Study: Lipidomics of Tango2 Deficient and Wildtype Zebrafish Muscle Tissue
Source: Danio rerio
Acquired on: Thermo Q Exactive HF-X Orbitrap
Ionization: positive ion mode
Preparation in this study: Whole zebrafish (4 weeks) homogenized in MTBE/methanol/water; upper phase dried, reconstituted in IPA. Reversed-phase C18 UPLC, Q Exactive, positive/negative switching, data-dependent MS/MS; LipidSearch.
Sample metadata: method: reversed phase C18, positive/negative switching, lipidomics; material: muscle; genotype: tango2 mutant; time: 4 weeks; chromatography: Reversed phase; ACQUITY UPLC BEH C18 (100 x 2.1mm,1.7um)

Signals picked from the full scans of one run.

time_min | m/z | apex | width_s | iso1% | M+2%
12.15 | 670.5786 | 1.6e7 | 5 | - | -
12.15 | 750.5769 | 1.2e7 | 6 | - | -
12.15 | 693.5422 | 7.9e6 | 5 | - | -
12.15 | 806.6072 | 6.3e6 | 5 | - | -
12.15 | 590.5873 | 6.3e6 | 18 | - | -
12.15 | 675.5338 | 5.8e6 | 5 | - | -
12.15 | 850.6293 | 5.3e6 | 16 | - | -
12.15 | 903.7026 | 4.4e6 | 5 | - | -
12.15 | 637.6293 | 4.4e6 | 10 | - | -
12.15 | 709.6128 | 3.6e6 | 5 | - | -
12.17 | 822.6431 | 3.3e7 | 8 | 53 | -
12.17 | 800.6618 | 3.1e7 | 6 | 43 | -
12.17 | 718.5746 | 2.1e7 | 8 | 49 | -
12.17 | 825.6236 | 1.6e7 | 8 | - | -
12.17 | 654.6375 | 9.9e6 | 17 | - | -
12.19 | 264.2687 | 5.6e7 | 11 | 17 | -
12.19 | 593.4569 | 3.6e7 | 8 | 47 | -
12.19 | 389.3052 | 3.3e7 | 6 | 26 | -
12.19 | 863.6169 | 2.7e7 | 6 | 49 | -
12.19 | 841.6354 | 2.4e7 | 6 | - | -
12.19 | 668.5935 | 2.2e7 | 5 | 38 | -
12.19 | 800.6166 | 2.1e7 | 9 | 56 | -
12.19 | 646.6131 | 1.9e7 | 11 | 48 | -
12.19 | 659.5975 | 1.7e7 | 8 | 42 | -
12.19 | 616.5640 | 1.6e7 | 6 | - | -
12.19 | 558.5611 | 1.6e7 | 6 | 37 | -
12.19 | 594.5822 | 1.5e7 | 6 | 40 | -
12.19 | 610.5914 | 1.4e7 | 6 | - | -
12.19 | 879.5924 | 1.3e7 | 6 | 68 | -
12.19 | 236.2374 | 1.2e7 | 9 | - | -
12.19 | 563.4099 | 1.0e7 | 8 | - | -
12.19 | 682.6318 | 9.4e6 | 6 | - | -
12.19 | 808.7040 | 8.9e6 | 8 | - | -
12.19 | 1246.1613 | 7.9e6 | 7 | - | -
12.22 | 774.6009 | 6.9e7 | 9 | 50 | -
12.22 | 865.7189 | 6.0e7 | 7 | 56 | 15
12.22 | 1266.1328 | 2.8e7 | 8 | 80 | 44
12.22 | 664.5877 | 1.8e7 | 8 | - | -
12.22 | 908.6779 | 1.6e7 | 7 | - | -
12.22 | 669.5442 | 1.2e7 | 13 | - | -
12.22 | 363.2895 | 1.1e7 | 6 | - | -
12.22 | 591.4416 | 1.1e7 | 7 | - | -
12.22 | 355.3207 | 6.9e6 | 8 | - | -
12.22 | 951.7689 | 4.5e6 | 6 | - | -
12.22 | 837.6931 | 4.2e6 | 5 | - | -
12.24 | 479.1514 | 5.4e7 | 124 | - | -
12.24 | 633.5821 | 5.4e7 | 8 | 44 | 11
12.24 | 630.6178 | 4.9e7 | 7 | 43 | -
12.24 | 921.7117 | 4.0e7 | 10 | 36 | 18
12.24 | 810.6869 | 3.7e7 | 6 | 56 | -
12.24 | 997.7454 | 1.0e7 | 6 | - | -
12.24 | 1008.7663 | 9.5e6 | 18 | - | -
12.24 | 612.6087 | 9.3e6 | 5 | - | -
12.24 | 383.1480 | 6.9e6 | 139 | - | -
12.24 | 659.5607 | 6.8e6 | 6 | - | -
12.24 | 961.7605 | 6.4e6 | 9 | - | -
12.24 | 898.6955 | 6.2e6 | 11 | - | -
12.24 | 791.5669 | 5.5e6 | 27 | - | -
12.26 | 591.5351 | 3.8e7 | 14 | 44 | 10
12.26 | 908.7375 | 3.5e7 | 30 | - | -
12.26 | 637.5553 | 2.0e7 | 5 | - | -
12.26 | 981.7772 | 1.8e7 | 10 | 56 | -
12.26 | 677.5467 | 1.8e7 | 5 | - | -
12.26 | 672.5932 | 1.8e7 | 5 | - | -
12.26 | 744.5895 | 1.5e7 | 20 | 45 | -
12.26 | 945.7586 | 1.4e7 | 13 | 47 | -
12.26 | 656.6173 | 1.2e7 | 11 | 40 | -
12.26 | 311.2371 | 1.1e7 | 11 | - | -
12.26 | 818.6908 | 1.1e7 | 5 | - | -
12.26 | 947.7690 | 9.1e6 | 6 | - | -
12.26 | 685.6176 | 7.9e6 | 10 | - | -
12.26 | 631.5280 | 7.6e6 | 11 | - | -
12.26 | 668.6180 | 6.5e6 | 11 | - | -
12.26 | 956.7695 | 5.9e6 | 8 | - | -
12.26 | 638.6067 | 5.9e6 | 17 | - | -
12.28 | 833.7115 | 6.4e7 | 13 | 51 | 18
12.28 | 851.7058 | 4.7e7 | 10 | - | -
12.28 | 958.7507 | 2.1e7 | 27 | 72 | -
12.28 | 864.7287 | 1.7e7 | 6 | - | -
12.28 | 822.6821 | 1.6e7 | 10 | - | -
12.28 | 846.6611 | 1.6e7 | 8 | 66 | -
12.28 | 965.7805 | 1.5e7 | 10 | 64 | -
12.28 | 680.5971 | 1.2e7 | 5 | 50 | -
12.28 | 626.5726 | 1.2e7 | 13 | 41 | -
12.28 | 654.6165 | 1.1e7 | 5 | - | -
12.28 | 963.7692 | 1.0e7 | 12 | 54 | -
12.28 | 919.7392 | 8.5e6 | 12 | - | -
12.28 | 850.6988 | 8.1e6 | 22 | - | -
12.28 | 643.5663 | 8.1e6 | 12 | - | -
12.28 | 878.6626 | 4.7e6 | 5 | - | -
12.30 | 640.6025 | 6.8e7 | 6 | 48 | -
12.30 | 604.6032 | 4.5e7 | 6 | 47 | -
12.30 | 784.6675 | 4.3e7 | 6 | 54 | 13
12.30 | 631.5664 | 3.7e7 | 6 | 42 | -
12.30 | 658.6142 | 1.4e7 | 6 | - | -
12.30 | 790.5628 | 1.3e7 | 36 | - | -
12.30 | 710.6668 | 1.1e7 | 10 | 55 | -
12.30 | 333.2789 | 1.0e7 | 6 | - | -
12.30 | 613.5561 | 9.4e6 | 5 | - | -
12.30 | 586.5927 | 9.4e6 | 5 | - | -
12.30 | 369.3367 | 9.3e6 | 17 | - | -
12.30 | 692.6549 | 7.3e6 | 10 | - | -
12.30 | 664.6232 | 6.9e6 | 13 | - | -
12.30 | 862.6315 | 6.1e6 | 6 | - | -
12.30 | 670.5483 | 5.6e6 | 9 | - | -
12.30 | 987.7626 | 4.7e6 | 12 | - | -
12.32 | 616.6035 | 6.1e7 | 14 | 45 | -
12.32 | 407.3158 | 4.5e7 | 6 | 29 | -
12.32 | 880.6784 | 3.5e7 | 6 | 66 | -
12.32 | 673.5756 | 3.2e7 | 8 | 51 | -
12.32 | 871.5742 | 2.1e7 | 6 | 61 | -
12.32 | 859.7253 | 1.8e7 | 14 | 57 | -
12.32 | 854.7214 | 1.3e7 | 13 | - | -
12.32 | 714.6037 | 1.2e7 | 5 | - | -
12.32 | 872.6780 | 9.5e6 | 12 | - | -
12.32 | 539.4102 | 8.5e6 | 10 | - | -
12.32 | 598.5915 | 4.6e6 | 10 | - | -
12.32 | 656.5952 | 4.0e6 | 9 | - | -
12.32 | 821.6628 | 3.9e6 | 8 | - | -
12.34 | 852.6450 | 9.5e6 | 10 | 63 | -
12.34 | 690.6031 | 8.4e6 | 6 | - | -
12.34 | 940.7675 | 5.3e6 | 12 | - | -
12.34 | 842.7171 | 5.3e6 | 5 | - | -
12.34 | 828.5552 | 4.4e6 | 24 | - | -
12.37 | 972.7411 | 6.2e7 | 8 | 63 | 21
12.37 | 882.6914 | 5.8e7 | 10 | 57 | -
12.37 | 614.5871 | 3.5e7 | 6 | 40 | -
12.37 | 648.6287 | 2.9e7 | 9 | 45 | -
12.37 | 852.7134 | 2.8e7 | 18 | - | -
12.37 | 942.7244 | 2.8e7 | 6 | 62 | -
12.37 | 838.7135 | 2.0e7 | 6 | - | -
12.37 | 772.2743 | 1.7e7 | 6 | 76 | 59
12.37 | 642.6157 | 1.6e7 | 10 | 42 | -
12.37 | 269.2266 | 1.5e7 | 9 | - | -
12.37 | 780.5542 | 1.4e7 | 60 | - | -
12.37 | 619.4725 | 1.4e7 | 6 | 39 | -
12.37 | 970.7234 | 1.2e7 | 10 | 53 | -
12.37 | 250.2531 | 1.1e7 | 10 | - | -
12.37 | 278.2844 | 1.0e7 | 9 | - | -
12.37 | 889.6328 | 9.3e6 | 9 | 42 | -
12.37 | 296.2949 | 7.4e6 | 8 | - | -
12.37 | 676.6612 | 6.1e6 | 9 | - | -
12.37 | 1339.8842 | 5.9e6 | 5 | - | -
12.37 | 632.5980 | 5.5e6 | 5 | - | -
12.37 | 905.6086 | 5.3e6 | 5 | - | -
12.37 | 660.6290 | 5.0e6 | 14 | - | -
12.37 | 812.6700 | 4.7e6 | 6 | - | -
12.37 | 1205.3349 | 4.3e6 | 71 | - | -
12.37 | 840.6199 | 3.9e6 | 10 | - | -
12.39 | 877.7293 | 4.3e7 | 25 | 62 | -
12.39 | 310.3106 | 3.1e7 | 8 | 22 | -
12.39 | 361.2739 | 2.1e7 | 6 | - | -
12.39 | 848.7338 | 2.0e7 | 6 | 66 | -
12.39 | 787.6079 | 1.4e7 | 17 | - | -
12.39 | 867.6484 | 1.3e7 | 8 | - | -
12.39 | 617.5507 | 9.6e6 | 14 | 42 | -
12.39 | 887.6818 | 8.1e6 | 9 | - | -
12.39 | 1054.2979 | 7.8e6 | 149 | - | -
12.39 | 675.5891 | 7.4e6 | 9 | - | -
12.39 | 652.5881 | 5.1e6 | 8 | - | -
12.39 | 811.6038 | 4.6e6 | 27 | - | -
12.41 | 593.5986 | 6.6e7 | 6 | 40 | -
12.41 | 649.5736 | 3.6e7 | 10 | 48 | -
12.41 | 622.6143 | 2.4e7 | 12 | 50 | -
12.41 | 844.6508 | 2.0e7 | 8 | - | -
12.41 | 568.4452 | 1.4e7 | 7 | - | -
12.41 | 830.7088 | 1.3e7 | 14 | - | -
12.41 | 934.6936 | 1.0e7 | 5 | - | -
12.41 | 596.5986 | 9.6e6 | 5 | - | -
12.41 | 309.3265 | 7.9e6 | 7 | - | -
12.41 | 915.6484 | 5.8e6 | 13 | - | -
12.43 | 640.6253 | 4.4e7 | 7 | 45 | -
12.43 | 670.6350 | 3.4e7 | 8 | 46 | -
12.43 | 652.6241 | 2.3e7 | 8 | 47 | -
12.43 | 826.6326 | 1.5e7 | 22 | - | -
12.43 | 727.5675 | 1.1e7 | 7 | - | -
12.43 | 806.6879 | 1.1e7 | 10 | - | -
12.43 | 872.7282 | 8.2e6 | 12 | - | -
12.45 | 823.6677 | 7.3e7 | 7 | 49 | -
12.45 | 776.6531 | 4.0e7 | 7 | 46 | 14
12.45 | 807.6930 | 4.0e7 | 7 | 40 | 12
12.45 | 822.7191 | 3.8e7 | 7 | 48 | -
12.45 | 634.6137 | 3.4e7 | 13 | 41 | -
12.45 | 783.6752 | 2.2e7 | 5 | - | -
12.45 | 798.6762 | 1.6e7 | 13 | - | -
12.45 | 947.9130 | 1.2e7 | 8 | 58 | -
12.45 | 660.6657 | 9.9e6 | 5 | - | -
12.45 | 927.7451 | 9.9e6 | 31 | - | -
12.45 | 713.5699 | 8.4e6 | 5 | - | -
12.45 | 840.7243 | 8.2e6 | 14 | - | -
12.45 | 764.5941 | 8.2e6 | 5 | - | -
12.45 | 998.7515 | 7.2e6 | 10 | 69 | -
12.45 | 748.6203 | 5.5e6 | 7 | - | -
12.45 | 651.6497 | 4.5e6 | 9 | - | -
12.45 | 840.6434 | 4.4e6 | 10 | - | -
12.47 | 967.8811 | 3.6e7 | 8 | 82 | 29
12.47 | 665.5980 | 1.7e7 | 59 | - | -
12.47 | 657.5818 | 1.5e7 | 7 | 59 | -
12.47 | 901.7293 | 1.4e7 | 32 | - | -
12.47 | 933.7599 | 1.2e7 | 8 | - | -
12.47 | 896.7440 | 6.3e6 | 12 | - | -
12.47 | 240.2323 | 5.0e6 | 109 | - | -
12.47 | 855.5944 | 4.4e6 | 15 | - | -
12.50 | 661.5770 | 8.3e7 | 5 | 47 | -
12.50 | 934.7521 | 4.7e7 | 23 | 59 | -
12.50 | 884.7363 | 4.4e7 | 22 | 60 | -
12.50 | 906.6935 | 3.6e7 | 7 | 59 | -
12.50 | 631.5657 | 2.4e7 | 13 | 48 | -
12.50 | 407.3159 | 1.8e7 | 8 | - | -
12.50 | 858.7215 | 1.3e7 | 18 | - | -
12.50 | 608.5981 | 1.3e7 | 7 | - | -
12.50 | 242.2843 | 1.2e7 | 129 | - | -
12.50 | 645.5823 | 1.2e7 | 5 | 43 | -
12.50 | 572.5770 | 1.2e7 | 7 | - | -
12.50 | 903.7468 | 1.0e7 | 42 | - | -
12.50 | 630.5805 | 9.7e6 | 7 | - | -
12.50 | 928.7526 | 9.7e6 | 26 | - | -
12.50 | 907.7407 | 8.6e6 | 12 | - | -
12.50 | 624.6287 | 8.6e6 | 7 | - | -
12.50 | 873.7404 | 6.8e6 | 7 | - | -
12.50 | 874.7484 | 6.1e6 | 8 | - | -
12.50 | 606.6168 | 5.9e6 | 5 | - | -
12.50 | 236.2374 | 5.6e6 | 5 | - | -
12.50 | 953.7894 | 4.4e6 | 39 | - | -
12.50 | 950.7429 | 3.9e6 | 6 | - | -
12.50 | 650.5231 | 3.9e6 | 37 | - | -
12.50 | 644.6349 | 3.8e6 | 12 | - | -
12.50 | 855.7055 | 3.7e6 | 7 | - | -
12.52 | 865.6325 | 7.9e7 | 8 | 62 | 19
12.52 | 881.6065 | 3.9e7 | 8 | 64 | 28
12.52 | 1022.7579 | 3.1e7 | 10 | 72 | 30
12.52 | 981.7762 | 1.7e7 | 9 | - | -
12.52 | 916.7063 | 1.5e7 | 9 | - | -
12.52 | 666.6028 | 1.4e7 | 18 | - | -
12.52 | 784.6471 | 1.3e7 | 8 | 67 | -
12.52 | 667.6126 | 1.0e7 | 81 | - | -
12.52 | 898.7507 | 8.4e6 | 8 | - | -
12.52 | 563.5399 | 6.1e6 | 6 | - | -
12.52 | 905.7247 | 5.8e6 | 26 | - | -
12.52 | 647.5965 | 5.7e6 | 6 | - | -
12.52 | 969.7746 | 4.4e6 | 9 | - | -
12.52 | 1426.3916 | 3.9e6 | 66 | - | -
12.54 | 647.4594 | 2.5e7 | 6 | 42 | -
12.54 | 367.3210 | 2.4e7 | 8 | 24 | -
12.54 | 758.6069 | 2.0e7 | 9 | 40 | -
12.54 | 955.7616 | 9.5e6 | 12 | 58 | -
12.54 | 620.5985 | 9.0e6 | 6 | - | -
12.54 | 669.6577 | 7.2e6 | 12 | - | -
12.54 | 831.7087 | 6.5e6 | 9 | 84 | -
12.54 | 964.7752 | 5.7e6 | 8 | - | -
12.56 | 891.6483 | 8.4e7 | 8 | 47 | -
12.56 | 591.4413 | 5.7e7 | 8 | 38 | -
12.56 | 847.7269 | 4.8e7 | 6 | 56 | 15
12.56 | 960.7677 | 4.0e7 | 31 | 67 | -
12.56 | 907.6226 | 3.9e7 | 8 | 61 | 23
12.56 | 313.2737 | 3.5e7 | 9 | 21 | -
12.56 | 922.7631 | 1.2e7 | 9 | 48 | -
12.56 | 784.6214 | 1.1e7 | 5 | 53 | -
12.56 | 1740.3851 | 1.1e7 | 5 | 101 | 59
12.56 | 439.3784 | 7.4e6 | 8 | - | -
12.56 | 671.5583 | 3.9e6 | 14 | - | -
12.58 | 341.3051 | 7.4e7 | 8 | 25 | -
12.58 | 579.5351 | 5.8e7 | 6 | 41 | 11
12.58 | 780.6718 | 5.7e7 | 6 | 48 | 18
12.58 | 339.2895 | 5.4e7 | 9 | 24 | -
12.58 | 640.5877 | 4.6e7 | 6 | 45 | 13
12.58 | 645.5434 | 2.8e7 | 6 | 40 | -
12.58 | 387.2894 | 1.6e7 | 6 | - | -
12.58 | 984.7642 | 1.4e7 | 30 | 66 | -
12.58 | 614.5721 | 1.4e7 | 6 | - | -
12.58 | 619.5278 | 1.1e7 | 8 | - | -
12.58 | 663.5887 | 1.1e7 | 12 | - | -
12.58 | 1010.7807 | 1.0e7 | 31 | 56 | -
12.58 | 796.6441 | 1.0e7 | 6 | 61 | -
12.58 | 799.6875 | 8.9e6 | 9 | - | -
12.58 | 929.7614 | 7.0e6 | 27 | - | -
12.58 | 1000.7656 | 5.8e6 | 6 | - | -
12.58 | 966.7264 | 3.6e6 | 21 | - | -
12.60 | 654.6398 | 5.5e7 | 13 | 52 | -
12.60 | 636.6292 | 3.1e7 | 12 | 42 | 14
12.60 | 618.6188 | 2.2e7 | 8 | 47 | -
12.60 | 1714.3661 | 1.1e7 | 6 | 110 | 59
12.60 | 840.6474 | 9.6e6 | 5 | - | -
12.60 | 1688.3520 | 8.9e6 | 5 | 119 | -
12.60 | 960.7096 | 6.5e6 | 9 | - | -
12.60 | 563.4101 | 6.4e6 | 9 | - | -
12.60 | 668.6171 | 5.8e6 | 19 | - | -
12.60 | 656.5850 | 5.4e6 | 8 | - | -
12.60 | 954.7821 | 4.6e6 | 9 | - | -
12.62 | 882.6965 | 6.1e7 | 8 | 57 | -
12.62 | 839.7040 | 2.9e7 | 5 | 53 | -
12.62 | 866.6615 | 2.7e7 | 5 | - | -
12.62 | 369.3366 | 1.9e7 | 6 | 25 | -
12.62 | 607.5627 | 1.8e7 | 13 | 40 | -
12.62 | 857.6657 | 1.0e7 | 6 | - | -
12.62 | 760.6206 | 6.0e6 | 8 | - | -
12.62 | 692.6187 | 5.4e6 | 5 | - | -
12.62 | 395.3524 | 4.2e6 | 10 | - | -
12.62 | 931.6783 | 4.1e6 | 22 | - | -
12.65 | 910.7506 | 7.9e7 | 35 | 65 | -
12.65 | 860.7219 | 7.6e7 | 8 | 52 | -
12.65 | 947.7724 | 3.9e7 | 14 | 62 | -
12.65 | 956.7383 | 3.9e7 | 6 | 49 | -
12.65 | 628.6027 | 3.3e7 | 6 | 55 | -
12.65 | 974.7486 | 2.9e7 | 6 | 63 | 26
12.65 | 893.7228 | 2.5e7 | 19 | - | -
12.65 | 921.7559 | 2.2e7 | 14 | - | -
12.65 | 1074.7888 | 1.7e7 | 6 | 66 | 28
12.65 | 662.6449 | 1.7e7 | 13 | - | -
12.65 | 996.7322 | 1.6e7 | 5 | - | -
12.65 | 866.7292 | 1.4e7 | 6 | - | -
12.65 | 793.6347 | 1.4e7 | 6 | 47 | -
12.65 | 674.6450 | 1.0e7 | 10 | 45 | -
12.65 | 879.6477 | 9.2e6 | 5 | - | -
12.65 | 967.7967 | 8.9e6 | 20 | 58 | -
12.65 | 579.4414 | 5.2e6 | 5 | - | -
12.65 | 1068.9907 | 4.7e6 | 30 | 76 | -
12.65 | 971.7710 | 4.6e6 | 23 | - | -
12.67 | 805.7049 | 9.5e6 | 13 | - | -
12.67 | 515.4100 | 7.3e6 | 15 | - | -
12.67 | 296.2948 | 5.2e6 | 26 | - | -
12.67 | 980.2792 | 3.6e6 | 12 | - | -
12.69 | 932.7108 | 5.9e7 | 6 | 61 | -
12.69 | 867.7346 | 5.4e7 | 8 | 56 | -
12.71 | 612.6080 | 6.9e7 | 6 | 48 | -
12.71 | 946.7258 | 4.1e7 | 6 | 52 | -
12.71 | 822.6615 | 3.8e7 | 16 | - | -
12.71 | 684.6496 | 3.1e7 | 12 | 50 | -
12.71 | 670.6104 | 3.1e7 | 8 | 44 | -
12.71 | 666.6397 | 2.5e7 | 6 | 49 | -
12.71 | 541.4255 | 1.8e7 | 20 | 45 | -
12.71 | 600.6083 | 1.3e7 | 5 | - | -
12.71 | 682.6719 | 1.3e7 | 4 | - | -
12.71 | 835.7084 | 8.3e6 | 6 | - | -
12.71 | 1302.2609 | 7.1e6 | 5 | 99 | -
12.71 | 664.6594 | 6.7e6 | 8 | - | -
12.71 | 610.6145 | 3.8e6 | 13 | - | -
12.73 | 895.6821 | 7.0e7 | 6 | - | -
12.73 | 850.6748 | 5.8e7 | 8 | 54 | 18
12.73 | 828.6938 | 4.8e7 | 6 | 51 | -
12.73 | 917.6636 | 4.6e7 | 8 | 63 | 20
12.73 | 617.4568 | 2.6e7 | 9 | 53 | -
12.73 | 933.6375 | 2.4e7 | 8 | 65 | 30
12.73 | 797.6908 | 2.3e7 | 6 | - | -
12.73 | 1630.3957 | 2.0e7 | 5 | 90 | -
12.73 | 839.6839 | 1.8e7 | 16 | - | -
12.73 | 828.6492 | 1.7e7 | 6 | 58 | -
12.73 | 687.6294 | 1.3e7 | 6 | 41 | -
12.73 | 866.7023 | 9.2e6 | 8 | - | -
12.73 | 778.6088 | 8.6e6 | 5 | - | -
12.73 | 1685.3896 | 6.3e6 | 9 | 101 | -
12.73 | 805.6370 | 3.9e6 | 12 | - | -
12.75 | 867.6481 | 6.8e7 | 7 | 59 | 28
12.75 | 821.7076 | 4.2e7 | 8 | 49 | 18
12.75 | 883.6219 | 3.4e7 | 8 | 59 | 29
12.75 | 656.6343 | 3.3e7 | 6 | 47 | -
12.75 | 808.6463 | 1.3e7 | 7 | - | -
12.75 | 857.6063 | 7.7e6 | 18 | 67 | -
12.75 | 593.5488 | 5.6e6 | 9 | - | -
12.75 | 827.6563 | 5.4e6 | 5 | - | -
12.75 | 854.6640 | 4.6e6 | 5 | - | -
12.75 | 252.2686 | 4.2e6 | 6 | - | -
12.75 | 1441.9168 | 4.1e6 | 9 | 86 | -
12.78 | 920.7085 | 7.7e7 | 7 | 55 | -
12.78 | 622.6137 | 5.9e7 | 7 | 46 | -
12.78 | 586.5925 | 5.4e7 | 7 | 48 | -
12.78 | 820.7034 | 4.4e7 | 7 | - | -
12.78 | 948.7353 | 3.4e7 | 9 | 60 | 18
12.78 | 802.6323 | 2.1e7 | 7 | 46 | -
12.78 | 282.2791 | 2.1e7 | 10 | 23 | -
12.78 | 658.6488 | 1.4e7 | 7 | - | -
12.78 | 967.6789 | 8.5e6 | 5 | - | -
12.78 | 236.2373 | 6.9e6 | 7 | - | -
12.80 | 886.7500 | 8.0e7 | 25 | 65 | -
12.80 | 846.2934 | 3.0e7 | 5 | 74 | 58
12.80 | 613.4830 | 2.7e7 | 33 | - | -
12.80 | 644.5955 | 2.4e7 | 5 | - | -
12.80 | 798.6602 | 2.1e7 | 25 | 56 | -
12.80 | 661.6133 | 1.9e7 | 7 | 45 | -
12.80 | 628.6223 | 1.8e7 | 5 | - | -
12.80 | 841.6332 | 1.6e7 | 17 | 49 | -
12.80 | 389.3052 | 1.5e7 | 5 | - | -
12.80 | 908.7910 | 1.0e7 | 7 | - | -
12.80 | 846.7189 | 1.0e7 | 7 | - | -
12.80 | 625.5185 | 8.7e6 | 60 | - | -
12.80 | 987.7829 | 7.3e6 | 42 | 57 | -
12.80 | 907.6798 | 5.4e6 | 28 | - | -
12.80 | 810.5977 | 4.0e6 | 16 | - | -
12.82 | 936.7665 | 7.8e7 | 21 | 64 | -
12.82 | 900.7084 | 4.9e7 | 16 | 63 | 27
12.82 | 962.7810 | 4.9e7 | 24 | 65 | -
12.82 | 879.7451 | 4.7e7 | 17 | 62 | -
12.82 | 430.1309 | 1.8e7 | 123 | 28 | -
12.82 | 480.1549 | 1.6e7 | 127 | - | -
12.82 | 663.4993 | 8.2e6 | 8 | 52 | -
12.82 | 682.6527 | 6.3e6 | 13 | - | -
12.82 | 634.6129 | 5.1e6 | 10 | - | -
12.82 | 561.4875 | 5.0e6 | 38 | - | -
12.82 | 683.6065 | 5.0e6 | 65 | - | -
12.82 | 873.7403 | 4.4e6 | 14 | - | -
